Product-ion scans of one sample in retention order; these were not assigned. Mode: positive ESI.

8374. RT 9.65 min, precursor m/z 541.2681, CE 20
pic 45.0321 / 11 | pic 61.0389 / 100 | pic 145.0991 / 14 | pic 231.1797 / 15 | pic 253.1927 / 12 | pic 287.1943 / 50 | pic 288.2009 / 15 | pic 305.2059 / 11 | pic 346.2312 / 13 | pic 349.2302 / 16

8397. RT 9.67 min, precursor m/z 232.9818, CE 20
pic 55.0167 / 61 | pic 58.0719 / 56 | pic 65.0589 / 41 | pic 67.0517 / 45 | pic 70.0647 / 46 | pic 81.0674 / 41 | pic 115.0547 / 100 | pic 132.0542 / 41 | pic 149.0585 / 42 | pic 163.1148 / 41

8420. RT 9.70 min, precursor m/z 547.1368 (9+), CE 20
pic 45.0331 / 39 | pic 135.0408 / 31 | pic 149.0230 / 45 | pic 163.0358 / 32 | pic 317.0759 / 24 | pic 353.0981 / 60 | pic 371.1086 / 55 | pic 371.2135 / 53 | pic 373.2295 / 27 | pic 549.2563 / 100

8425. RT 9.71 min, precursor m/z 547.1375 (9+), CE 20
pic 129.0671 / 16 | pic 135.0426 / 39 | pic 187.0717 / 27 | pic 197.0774 / 20 | pic 201.0538 / 26 | pic 231.0611 / 23 | pic 371.1061 / 16 | pic 371.2143 / 23 | pic 547.1338 / 15 | pic 549.2610 / 100

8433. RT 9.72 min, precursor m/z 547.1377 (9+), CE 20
pic 129.0667 / 34 | pic 149.0215 / 49 | pic 150.0237 / 24 | pic 201.0514 / 35 | pic 203.0684 / 38 | pic 323.0881 / 25 | pic 353.0984 / 64 | pic 371.1071 / 51 | pic 373.2281 / 44 | pic 549.2604 / 100

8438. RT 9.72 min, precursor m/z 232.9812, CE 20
pic 43.0528 / 100 | pic 45.0341 / 69 | pic 53.0471 / 46 | pic 57.0702 / 58 | pic 67.0543 / 73 | pic 91.0512 / 68 | pic 127.0524 / 45 | pic 128.0578 / 85 | pic 143.0461 / 46 | pic 159.0889 / 66

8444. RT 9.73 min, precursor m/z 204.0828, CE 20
pic 43.0545 / 58 | pic 53.0382 / 84 | pic 55.0587 / 37 | pic 91.0495 / 60 | pic 107.0823 / 48 | pic 109.0999 / 84 | pic 119.0592 / 100 | pic 119.0836 / 76 | pic 129.0677 / 97 | pic 161.0564 / 61

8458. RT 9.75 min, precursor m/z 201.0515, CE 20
pic 41.0395 / 16 | pic 43.0176 / 19 | pic 43.0528 / 21 | pic 55.0540 / 19 | pic 114.1256 / 100 | pic 129.0634 / 24 | pic 131.0827 / 16 | pic 143.0815 / 15 | pic 145.1006 / 21 | pic 201.0495 / 17

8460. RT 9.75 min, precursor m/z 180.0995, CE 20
pic 42.0470 / 62 | pic 53.0376 / 65 | pic 77.0365 / 55 | pic 104.0478 / 85 | pic 105.0682 / 75 | pic 107.0475 / 100 | pic 119.9614 / 73 | pic 120.0767 / 77 | pic 126.9390 / 13 | pic 180.0984 / 54

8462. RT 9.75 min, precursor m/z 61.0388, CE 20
pic 51.3483 / 100

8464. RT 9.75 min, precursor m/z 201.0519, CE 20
pic 41.0378 / 44 | pic 43.0171 / 96 | pic 55.0539 / 37 | pic 63.0214 / 12 | pic 72.0432 / 14 | pic 114.1254 / 100 | pic 128.0612 / 23 | pic 131.0968 / 18 | pic 144.0511 / 15 | pic 173.0638 / 15

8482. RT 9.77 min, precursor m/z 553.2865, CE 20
pic 59.0724 / 4 | pic 69.0700 / 5 | pic 119.0842 / 4 | pic 186.1331 / 3 | pic 233.0767 / 5 | pic 274.1043 / 4 | pic 275.1047 / 3 | pic 331.1855 / 3 | pic 376.2414 / 3 | pic 553.2861 / 100

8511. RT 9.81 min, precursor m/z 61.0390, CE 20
pic 41.7772 / 100 | pic 54.2720 / 100

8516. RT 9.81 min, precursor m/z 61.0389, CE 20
pic 46.3217 / 100 | pic 48.1908 / 100 | pic 57.1150 / 100

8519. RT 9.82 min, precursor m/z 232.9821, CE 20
pic 43.0216 / 88 | pic 46.9948 / 90 | pic 57.0697 / 100 | pic 65.0372 / 62 | pic 117.0678 / 98 | pic 119.0835 / 62 | pic 121.1003 / 69 | pic 155.0824 / 96 | pic 189.1000 / 81 | pic 232.9850 / 63

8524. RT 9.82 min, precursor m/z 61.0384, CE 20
pic 51.1593 / 100 | pic 53.6808 / 100

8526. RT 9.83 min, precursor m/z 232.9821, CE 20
pic 41.0371 / 87 | pic 53.0381 / 76 | pic 57.0318 / 47 | pic 69.0680 / 100 | pic 95.0852 / 75 | pic 144.0923 / 96 | pic 159.1146 / 51 | pic 167.0218 / 76 | pic 189.0967 / 73 | pic 215.1793 / 31

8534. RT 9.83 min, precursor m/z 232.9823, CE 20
pic 40.4310 / 5 | pic 41.0379 / 43 | pic 43.0172 / 100 | pic 46.8990 / 5 | pic 55.0179 / 41 | pic 59.0472 / 28 | pic 68.0123 / 33 | pic 115.0493 / 14 | pic 149.0417 / 22 | pic 171.1151 / 17

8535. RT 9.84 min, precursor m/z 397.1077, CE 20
pic 43.0170 / 25 | pic 43.0534 / 24 | pic 45.0332 / 37 | pic 61.0393 / 23 | pic 129.0677 / 26 | pic 133.0620 / 29 | pic 143.0467 / 100 | pic 161.0583 / 45 | pic 173.0599 / 40 | pic 191.0681 / 24

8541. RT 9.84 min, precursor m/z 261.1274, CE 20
pic 41.0378 / 39 | pic 44.0484 / 41 | pic 55.0527 / 62 | pic 56.0570 / 60 | pic 61.0392 / 38 | pic 67.0539 / 40 | pic 114.1255 / 93 | pic 156.1352 / 100 | pic 160.1320 / 40 | pic 217.0867 / 39

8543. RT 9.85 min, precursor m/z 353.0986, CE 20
pic 43.0166 / 79 | pic 43.0588 / 94 | pic 55.0167 / 72 | pic 61.0397 / 80 | pic 71.0849 / 82 | pic 77.0360 / 69 | pic 147.0445 / 82 | pic 147.0625 / 96 | pic 267.0914 / 86 | pic 293.0762 / 100

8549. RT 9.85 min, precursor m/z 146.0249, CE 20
pic 43.0166 / 100 | pic 50.6659 / 12 | pic 56.8588 / 12 | pic 64.4138 / 12 | pic 85.7581 / 12 | pic 143.0756 / 12

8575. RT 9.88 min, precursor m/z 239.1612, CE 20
pic 41.0380 / 25 | pic 43.0172 / 80 | pic 43.0587 / 33 | pic 45.0335 / 100 | pic 55.0159 / 48 | pic 57.0316 / 32 | pic 91.0537 / 30 | pic 92.0490 / 29 | pic 107.0838 / 25 | pic 161.1302 / 25

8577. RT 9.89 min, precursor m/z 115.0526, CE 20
pic 40.0252 / 27 | pic 50.0146 / 63 | pic 51.0244 / 20 | pic 51.9380 / 25 | pic 55.0540 / 48 | pic 60.0466 / 12 | pic 63.0235 / 25 | pic 65.0382 / 61 | pic 74.0125 / 25 | pic 115.0521 / 100

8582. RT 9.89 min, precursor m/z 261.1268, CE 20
pic 53.0382 / 55 | pic 55.0542 / 64 | pic 115.1277 / 53 | pic 135.1145 / 86 | pic 160.1199 / 54 | pic 200.1106 / 56 | pic 235.0966 / 55 | pic 242.1175 / 65 | pic 245.1837 / 45 | pic 261.1235 / 100

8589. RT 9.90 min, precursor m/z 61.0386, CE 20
pic 41.4528 / 100 | pic 53.2143 / 100

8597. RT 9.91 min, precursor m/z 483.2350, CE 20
pic 45.0340 / 5 | pic 86.0941 / 8 | pic 123.0430 / 8 | pic 196.1679 / 3 | pic 255.2091 / 4 | pic 271.1466 / 3 | pic 306.1623 / 3 | pic 306.2020 / 100 | pic 307.2065 / 25 | pic 483.2318 / 3

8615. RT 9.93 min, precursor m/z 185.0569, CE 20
pic 56.0569 / 63 | pic 126.0448 / 83 | pic 126.9689 / 82 | pic 127.0468 / 66 | pic 128.0609 / 95 | pic 129.0678 / 91 | pic 131.0480 / 57 | pic 141.4653 / 100 | pic 142.4316 / 29 | pic 185.0550 / 49

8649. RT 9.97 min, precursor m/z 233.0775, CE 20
pic 43.0169 / 83 | pic 55.0178 / 37 | pic 55.0528 / 67 | pic 115.0530 / 100 | pic 119.0817 / 28 | pic 161.0543 / 29 | pic 173.0570 / 100 | pic 185.0556 / 30 | pic 187.1028 / 36 | pic 233.0776 / 34

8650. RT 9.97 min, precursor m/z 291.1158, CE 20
pic 103.0522 / 5 | pic 115.0523 / 59 | pic 116.0556 / 7 | pic 135.0430 / 4 | pic 143.0476 / 9 | pic 171.0411 / 12 | pic 172.0462 / 4 | pic 201.0518 / 100 | pic 202.0545 / 17 | pic 291.1143 / 6

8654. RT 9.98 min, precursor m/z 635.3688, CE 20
pic 329.1792 / 100 | pic 330.1813 / 27 | pic 331.1842 / 4

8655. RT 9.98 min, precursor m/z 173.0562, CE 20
pic 42.6657 / 8 | pic 43.3667 / 8 | pic 46.2554 / 8 | pic 46.8302 / 8 | pic 47.4539 / 9 | pic 51.5310 / 8 | pic 53.9102 / 8 | pic 55.0169 / 39 | pic 115.0523 / 100 | pic 143.0457 / 30

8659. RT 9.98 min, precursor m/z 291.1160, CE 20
pic 55.0535 / 5 | pic 103.0515 / 5 | pic 115.0525 / 77 | pic 116.0586 / 6 | pic 143.0475 / 19 | pic 171.0429 / 8 | pic 173.0585 / 10 | pic 201.0519 / 100 | pic 202.0548 / 18 | pic 291.1187 / 7

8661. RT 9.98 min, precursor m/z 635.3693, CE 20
pic 329.1790 / 100 | pic 330.1834 / 19

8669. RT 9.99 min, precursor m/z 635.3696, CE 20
pic 329.1787 / 100 | pic 330.1817 / 16 | pic 331.1855 / 4

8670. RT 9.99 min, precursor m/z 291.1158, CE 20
pic 44.9962 / 8 | pic 70.0706 / 7 | pic 115.0527 / 100 | pic 143.0484 / 15 | pic 171.0411 / 14 | pic 172.0497 / 6 | pic 173.0562 / 8 | pic 201.0527 / 92 | pic 202.0559 / 17 | pic 291.1185 / 10

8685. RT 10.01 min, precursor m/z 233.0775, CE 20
pic 43.0547 / 46 | pic 51.0233 / 60 | pic 55.0531 / 73 | pic 69.0690 / 45 | pic 115.0534 / 100 | pic 145.1001 / 46 | pic 147.0761 / 48 | pic 173.0582 / 89 | pic 185.0567 / 72 | pic 189.0884 / 59

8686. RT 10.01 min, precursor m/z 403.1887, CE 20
pic 43.0229 / 16 | pic 53.0380 / 18 | pic 153.0513 / 15 | pic 188.8538 / 19 | pic 211.1322 / 16 | pic 227.1591 / 87 | pic 228.1629 / 23 | pic 229.1625 / 19 | pic 259.1293 / 22 | pic 403.1881 / 100

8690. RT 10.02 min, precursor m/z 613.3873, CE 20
pic 122.0942 / 17 | pic 180.0991 / 25 | pic 181.1077 / 9 | pic 182.1152 / 45 | pic 183.1185 / 8 | pic 247.1752 / 12 | pic 305.1833 / 5 | pic 306.1866 / 5 | pic 307.1977 / 100 | pic 308.2002 / 19

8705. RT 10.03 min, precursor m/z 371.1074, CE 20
pic 45.0323 / 49 | pic 71.0847 / 100 | pic 114.0655 / 70 | pic 135.0415 / 82 | pic 157.0990 / 46 | pic 166.0611 / 46 | pic 166.0972 / 43 | pic 177.1617 / 43 | pic 201.0519 / 87 | pic 225.0559 / 46

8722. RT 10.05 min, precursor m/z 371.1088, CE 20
pic 41.0378 / 63 | pic 45.0328 / 88 | pic 45.0471 / 65 | pic 57.0703 / 70 | pic 71.0848 / 98 | pic 106.0744 / 85 | pic 121.0636 / 77 | pic 135.0452 / 62 | pic 187.0739 / 61 | pic 217.0839 / 100

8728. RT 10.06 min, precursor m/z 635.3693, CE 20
pic 329.1783 / 100 | pic 330.1820 / 20

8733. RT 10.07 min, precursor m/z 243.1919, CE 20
pic 57.0699 / 100 | pic 91.0511 / 70 | pic 109.0988 / 98 | pic 120.9031 / 18 | pic 125.0700 / 70 | pic 127.0098 / 18 | pic 147.0794 / 96 | pic 155.0732 / 76 | pic 167.0712 / 98 | pic 199.1222 / 90

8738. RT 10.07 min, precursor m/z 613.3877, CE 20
pic 83.0853 / 10 | pic 122.0945 / 29 | pic 180.0992 / 19 | pic 181.1081 / 10 | pic 182.1142 / 53 | pic 183.1168 / 9 | pic 247.1767 / 29 | pic 305.1833 / 8 | pic 307.1972 / 100 | pic 308.2012 / 21

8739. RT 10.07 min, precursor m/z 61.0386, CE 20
pic 47.3717 / 100

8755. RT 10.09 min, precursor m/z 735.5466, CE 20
pic 274.2697 / 100 | pic 275.2739 / 20

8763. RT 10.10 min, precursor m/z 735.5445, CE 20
pic 274.2703 / 100 | pic 275.2733 / 18

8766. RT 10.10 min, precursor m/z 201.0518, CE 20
pic 41.0376 / 50 | pic 43.0204 / 62 | pic 43.5646 / 9 | pic 55.0163 / 58 | pic 55.0539 / 100 | pic 55.6434 / 9 | pic 127.9713 / 37 | pic 146.1013 / 39 | pic 186.1033 / 24 | pic 188.0822 / 30

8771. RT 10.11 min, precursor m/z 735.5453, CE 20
pic 274.2704 / 100 | pic 275.2752 / 13 | pic 276.2757 / 4

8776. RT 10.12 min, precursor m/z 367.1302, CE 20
pic 43.0185 / 98 | pic 45.0311 / 81 | pic 69.0690 / 97 | pic 85.0258 / 73 | pic 128.0591 / 100 | pic 197.1310 / 85 | pic 199.0182 / 88 | pic 225.1091 / 97 | pic 236.2369 / 97 | pic 273.2545 / 76

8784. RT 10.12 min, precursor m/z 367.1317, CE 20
pic 41.0379 / 76 | pic 43.0167 / 53 | pic 44.0495 / 64 | pic 55.0531 / 100 | pic 94.0629 / 70 | pic 94.9778 / 64 | pic 133.0967 / 54 | pic 189.0507 / 46 | pic 241.9295 / 52 | pic 269.1477 / 46

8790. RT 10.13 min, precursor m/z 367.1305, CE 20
pic 69.0699 / 69 | pic 83.0863 / 100 | pic 85.0273 / 72 | pic 118.0628 / 72 | pic 149.0226 / 100 | pic 169.0860 / 72 | pic 177.1619 / 83 | pic 181.0080 / 83 | pic 191.0946 / 91 | pic 295.1604 / 64

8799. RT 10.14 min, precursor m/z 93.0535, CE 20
pic 45.0976 / 18 | pic 51.0163 / 73 | pic 51.0222 / 100 | pic 53.4232 / 18 | pic 60.7929 / 18 | pic 70.1232 / 18 | pic 82.6202 / 18 | pic 91.4683 / 18

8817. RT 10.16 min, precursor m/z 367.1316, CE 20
pic 72.0780 / 28 | pic 81.0689 / 46 | pic 85.0275 / 43 | pic 121.0256 / 48 | pic 163.1429 / 76 | pic 174.0934 / 37 | pic 191.0983 / 31 | pic 199.0190 / 100 | pic 238.1590 / 41 | pic 267.1737 / 36

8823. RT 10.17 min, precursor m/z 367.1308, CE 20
pic 45.0335 / 34 | pic 61.0384 / 38 | pic 69.0694 / 32 | pic 71.0847 / 43 | pic 107.0824 / 32 | pic 191.1010 / 100 | pic 199.0199 / 87 | pic 232.1291 / 35 | pic 297.1785 / 43 | pic 367.1292 / 34

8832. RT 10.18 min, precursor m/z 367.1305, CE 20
pic 43.0537 / 100 | pic 61.0382 / 66 | pic 85.0973 / 99 | pic 121.0624 / 84 | pic 131.0861 / 69 | pic 135.9768 / 61 | pic 139.1088 / 69 | pic 163.1450 / 77 | pic 184.1005 / 79 | pic 199.0175 / 64

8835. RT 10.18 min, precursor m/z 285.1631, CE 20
pic 41.0379 / 59 | pic 43.0539 / 47 | pic 44.0494 / 53 | pic 45.0332 / 48 | pic 76.0163 / 44 | pic 107.0833 / 44 | pic 118.0649 / 43 | pic 129.0902 / 43 | pic 131.0821 / 58 | pic 285.1614 / 100

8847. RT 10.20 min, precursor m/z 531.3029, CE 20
pic 61.0381 / 12 | pic 84.0881 / 14 | pic 122.0256 / 11 | pic 158.1053 / 13 | pic 187.1447 / 11 | pic 231.2489 / 13 | pic 270.1385 / 12 | pic 321.1424 / 11 | pic 357.2556 / 14 | pic 531.3035 / 100

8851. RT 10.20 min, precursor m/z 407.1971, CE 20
pic 45.0323 / 69 | pic 57.0688 / 100 | pic 61.0386 / 71 | pic 84.0799 / 94 | pic 123.0775 / 96 | pic 126.0906 / 90 | pic 155.0632 / 71 | pic 231.1142 / 80 | pic 302.1532 / 70 | pic 407.1965 / 70

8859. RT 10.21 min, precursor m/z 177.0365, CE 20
pic 41.0398 / 100 | pic 52.3260 / 13 | pic 62.8218 / 13 | pic 65.0373 / 86 | pic 75.9348 / 49 | pic 84.1444 / 13 | pic 91.0520 / 60 | pic 114.5092 / 13 | pic 119.3081 / 13 | pic 149.1050 / 14

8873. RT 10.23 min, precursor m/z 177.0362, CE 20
pic 44.4791 / 14 | pic 52.1693 / 14 | pic 58.9940 / 64 | pic 61.2632 / 14 | pic 65.0132 / 42 | pic 66.6531 / 14 | pic 67.9722 / 14 | pic 68.9502 / 14 | pic 81.0704 / 77 | pic 161.1182 / 100

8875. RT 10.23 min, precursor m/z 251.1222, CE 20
pic 43.0535 / 55 | pic 48.4618 / 9 | pic 53.0373 / 96 | pic 55.0158 / 57 | pic 57.0332 / 79 | pic 63.4487 / 9 | pic 77.4797 / 9 | pic 131.0682 / 29 | pic 153.0993 / 100 | pic 251.1214 / 29

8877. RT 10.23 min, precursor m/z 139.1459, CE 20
pic 55.0530 / 100 | pic 59.4160 / 13 | pic 60.6888 / 13 | pic 63.7771 / 13 | pic 83.6750 / 13 | pic 91.3270 / 13 | pic 92.9231 / 13 | pic 95.6580 / 13 | pic 104.6787 / 13 | pic 105.5731 / 13

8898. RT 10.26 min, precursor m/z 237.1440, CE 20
pic 41.0370 / 36 | pic 43.0527 / 34 | pic 45.0328 / 72 | pic 67.0532 / 100 | pic 81.0686 / 76 | pic 114.0559 / 45 | pic 135.0784 / 87 | pic 138.0631 / 35 | pic 163.0751 / 35 | pic 207.1117 / 36

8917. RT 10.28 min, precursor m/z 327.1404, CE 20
pic 41.0382 / 100 | pic 43.0174 / 54 | pic 45.0331 / 36 | pic 57.0693 / 52 | pic 69.0678 / 35 | pic 108.0504 / 28 | pic 123.1123 / 41 | pic 157.0978 / 31 | pic 267.1526 / 30 | pic 283.1673 / 32

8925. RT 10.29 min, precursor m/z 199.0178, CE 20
pic 53.9645 / 18 | pic 70.8966 / 18 | pic 74.0945 / 100 | pic 116.8718 / 28 | pic 176.1482 / 18 | pic 181.0252 / 18 | pic 183.1104 / 92

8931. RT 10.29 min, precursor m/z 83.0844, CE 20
pic 57.6484 / 100 | pic 65.2542 / 100 | pic 73.8596 / 100

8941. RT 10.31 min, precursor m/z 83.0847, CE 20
pic 46.9335 / 100 | pic 51.3236 / 100 | pic 66.2252 / 100 | pic 69.9811 / 100

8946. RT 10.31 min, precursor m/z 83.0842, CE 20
pic 41.0377 / 100 | pic 47.9729 / 26 | pic 61.9354 / 26 | pic 78.9475 / 26

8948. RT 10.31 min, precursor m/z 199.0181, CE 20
pic 45.0322 / 69 | pic 49.0688 / 19 | pic 69.0142 / 19 | pic 71.0488 / 77 | pic 97.9124 / 19 | pic 103.9964 / 19 | pic 115.0530 / 100 | pic 120.9895 / 19 | pic 121.0388 / 25 | pic 170.1505 / 73

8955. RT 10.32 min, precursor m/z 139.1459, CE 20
pic 85.0232 / 100 | pic 88.0438 / 100 | pic 103.0896 / 100 | pic 130.8790 / 100

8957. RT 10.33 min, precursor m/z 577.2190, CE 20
pic 107.0838 / 24 | pic 151.0380 / 19 | pic 171.9951 / 18 | pic 195.0644 / 18 | pic 199.0177 / 20 | pic 282.1437 / 27 | pic 355.1713 / 24 | pic 401.1885 / 100 | pic 402.1912 / 19 | pic 577.2136 / 27

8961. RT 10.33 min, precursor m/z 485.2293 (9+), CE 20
pic 43.0544 / 28 | pic 45.0325 / 35 | pic 105.0695 / 22 | pic 141.0656 / 20 | pic 165.0881 / 38 | pic 292.1893 / 25 | pic 309.1990 / 100 | pic 311.1994 / 28 | pic 485.2271 / 21 | pic 487.2289 / 39

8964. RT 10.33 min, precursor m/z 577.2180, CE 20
pic 114.0653 / 73 | pic 187.9589 / 31 | pic 291.2744 / 27 | pic 323.1593 / 28 | pic 401.1853 / 90 | pic 403.1997 / 29 | pic 426.2206 / 28 | pic 483.7960 / 28 | pic 497.1672 / 27 | pic 577.2158 / 100

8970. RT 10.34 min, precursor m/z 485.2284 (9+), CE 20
pic 57.0691 / 33 | pic 73.0271 / 20 | pic 127.9607 / 18 | pic 141.0149 / 23 | pic 257.2196 / 21 | pic 309.1984 / 100 | pic 310.2037 / 71 | pic 311.1925 / 24 | pic 485.2284 / 19 | pic 487.2243 / 24

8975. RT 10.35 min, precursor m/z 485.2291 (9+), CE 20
pic 43.0537 / 15 | pic 45.0326 / 35 | pic 71.0474 / 11 | pic 93.0669 / 10 | pic 255.2075 / 17 | pic 309.2003 / 100 | pic 310.2061 / 18 | pic 373.1560 / 9 | pic 485.2309 / 33 | pic 487.2292 / 12

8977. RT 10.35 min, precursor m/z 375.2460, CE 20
pic 45.0374 / 18 | pic 55.0171 / 23 | pic 61.0390 / 18 | pic 81.0324 / 15 | pic 107.0921 / 15 | pic 127.0741 / 14 | pic 197.1492 / 15 | pic 219.9210 / 17 | pic 229.0646 / 18 | pic 375.2457 / 100

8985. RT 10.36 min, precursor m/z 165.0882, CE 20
pic 51.0076 / 30 | pic 80.9826 / 16 | pic 96.1228 / 16 | pic 103.0514 / 100 | pic 134.9524 / 16 | pic 165.0905 / 80

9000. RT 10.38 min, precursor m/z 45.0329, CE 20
pic 44.5253 / 100

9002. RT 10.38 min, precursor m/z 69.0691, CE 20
pic 61.6760 / 100

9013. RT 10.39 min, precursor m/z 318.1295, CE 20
pic 43.0175 / 15 | pic 57.0685 / 7 | pic 58.9953 / 7 | pic 115.0518 / 69 | pic 117.0693 / 5 | pic 149.0951 / 6 | pic 165.0379 / 7 | pic 171.0420 / 11 | pic 201.0510 / 100 | pic 202.0551 / 14

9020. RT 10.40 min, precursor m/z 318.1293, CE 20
pic 55.0540 / 51 | pic 57.0330 / 15 | pic 60.0441 / 16 | pic 62.0601 / 14 | pic 115.0526 / 69 | pic 116.0606 / 19 | pic 143.0455 / 66 | pic 171.0418 / 34 | pic 201.0511 / 100 | pic 202.0589 / 21

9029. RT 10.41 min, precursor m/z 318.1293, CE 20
pic 43.0565 / 28 | pic 55.0514 / 25 | pic 57.0317 / 19 | pic 105.0680 / 18 | pic 115.0524 / 69 | pic 131.0835 / 19 | pic 163.1469 / 18 | pic 165.0871 / 22 | pic 201.0510 / 100 | pic 301.1728 / 20

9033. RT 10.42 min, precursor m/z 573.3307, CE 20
pic 135.1140 / 13 | pic 147.1127 / 6 | pic 161.1311 / 13 | pic 166.0910 / 5 | pic 176.1501 / 6 | pic 257.2222 / 100 | pic 258.2265 / 26 | pic 283.2374 / 19 | pic 362.2398 / 5 | pic 477.2739 / 5

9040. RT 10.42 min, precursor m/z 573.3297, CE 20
pic 61.0387 / 10 | pic 83.0833 / 6 | pic 141.0172 / 7 | pic 149.1293 / 9 | pic 161.1304 / 11 | pic 175.1454 / 10 | pic 257.2225 / 100 | pic 258.2256 / 17 | pic 283.2376 / 12 | pic 434.2511 / 6

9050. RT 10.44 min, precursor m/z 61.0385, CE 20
pic 52.0331 / 100

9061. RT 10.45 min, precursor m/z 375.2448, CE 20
pic 57.0698 / 8 | pic 107.0981 / 11 | pic 178.0014 / 9 | pic 195.1366 / 6 | pic 204.1421 / 6 | pic 294.9969 / 11 | pic 332.0931 / 7 | pic 356.1934 / 7 | pic 356.2670 / 8 | pic 375.2455 / 100

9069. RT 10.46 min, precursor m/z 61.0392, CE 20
pic 41.7528 / 100 | pic 47.7728 / 100

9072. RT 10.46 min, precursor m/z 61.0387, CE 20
pic 59.6877 / 15 | pic 61.0073 / 100

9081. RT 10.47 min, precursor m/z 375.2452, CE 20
pic 135.1134 / 10 | pic 154.0820 / 11 | pic 179.1042 / 10 | pic 198.0657 / 10 | pic 215.1415 / 11 | pic 261.2176 / 11 | pic 267.1711 / 10 | pic 281.1842 / 14 | pic 287.1373 / 17 | pic 375.2458 / 100

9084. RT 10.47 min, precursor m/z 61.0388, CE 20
pic 41.3961 / 100 | pic 56.8185 / 100

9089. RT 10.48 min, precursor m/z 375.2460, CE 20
pic 55.0168 / 23 | pic 139.1345 / 15 | pic 147.1156 / 17 | pic 181.0998 / 15 | pic 212.0934 / 20 | pic 243.1011 / 16 | pic 315.1353 / 17 | pic 320.2223 / 19 | pic 357.2774 / 24 | pic 375.2428 / 100

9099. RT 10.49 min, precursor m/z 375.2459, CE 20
pic 65.0422 / 10 | pic 137.0937 / 14 | pic 138.0560 / 10 | pic 202.0764 / 10 | pic 229.1219 / 10 | pic 240.9868 / 9 | pic 272.1459 / 7 | pic 334.1554 / 12 | pic 357.2741 / 8 | pic 375.2452 / 100

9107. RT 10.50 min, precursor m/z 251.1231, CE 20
pic 41.0386 / 81 | pic 53.0377 / 100 | pic 55.0538 / 38 | pic 81.0687 / 51 | pic 91.0520 / 34 | pic 108.0420 / 57 | pic 132.0506 / 39 | pic 148.0801 / 50 | pic 154.0743 / 57 | pic 165.0699 / 39

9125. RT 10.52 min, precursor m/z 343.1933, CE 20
pic 55.0563 / 54 | pic 61.0405 / 39 | pic 85.1004 / 50 | pic 105.0711 / 38 | pic 131.0465 / 51 | pic 131.0826 / 51 | pic 159.0776 / 46 | pic 164.9954 / 45 | pic 173.1361 / 52 | pic 343.1970 / 100

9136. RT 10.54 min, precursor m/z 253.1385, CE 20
pic 72.0430 / 18 | pic 78.9991 / 20 | pic 79.0534 / 29 | pic 91.0508 / 27 | pic 102.9463 / 20 | pic 136.1121 / 22 | pic 137.0679 / 23 | pic 181.0992 / 28 | pic 185.1316 / 24 | pic 253.1367 / 100

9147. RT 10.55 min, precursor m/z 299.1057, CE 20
pic 43.0537 / 86 | pic 44.0483 / 71 | pic 55.0177 / 94 | pic 132.0992 / 98 | pic 133.1003 / 82 | pic 149.1296 / 83 | pic 168.0724 / 100 | pic 185.1258 / 80 | pic 211.0550 / 86 | pic 299.1060 / 83

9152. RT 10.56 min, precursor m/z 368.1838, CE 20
pic 41.0379 / 76 | pic 43.0174 / 76 | pic 57.0688 / 73 | pic 61.0383 / 80 | pic 69.0701 / 77 | pic 79.0536 / 80 | pic 120.0735 / 73 | pic 199.0187 / 100 | pic 231.2088 / 75 | pic 349.1531 / 72

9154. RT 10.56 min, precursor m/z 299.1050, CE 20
pic 40.9602 / 51 | pic 43.0184 / 82 | pic 79.0525 / 89 | pic 85.0635 / 52 | pic 121.0986 / 49 | pic 129.0643 / 76 | pic 133.1001 / 63 | pic 137.0239 / 100 | pic 147.1137 / 80 | pic 299.1071 / 66

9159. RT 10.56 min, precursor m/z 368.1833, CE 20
pic 53.0378 / 68 | pic 55.0158 / 68 | pic 55.0537 / 96 | pic 57.0356 / 86 | pic 61.0390 / 100 | pic 70.0629 / 63 | pic 94.0277 / 63 | pic 125.1284 / 67 | pic 148.9883 / 71 | pic 308.1649 / 89

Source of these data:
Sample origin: Homo sapiens
MS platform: Bruker TIMS tof MS
Study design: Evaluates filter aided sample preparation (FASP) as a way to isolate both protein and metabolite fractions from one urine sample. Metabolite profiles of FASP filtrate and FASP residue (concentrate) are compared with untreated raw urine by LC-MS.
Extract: FASP filtrate
Material: urine
Sample: factor: Metabolite peak Area; sample source: Urine
Project: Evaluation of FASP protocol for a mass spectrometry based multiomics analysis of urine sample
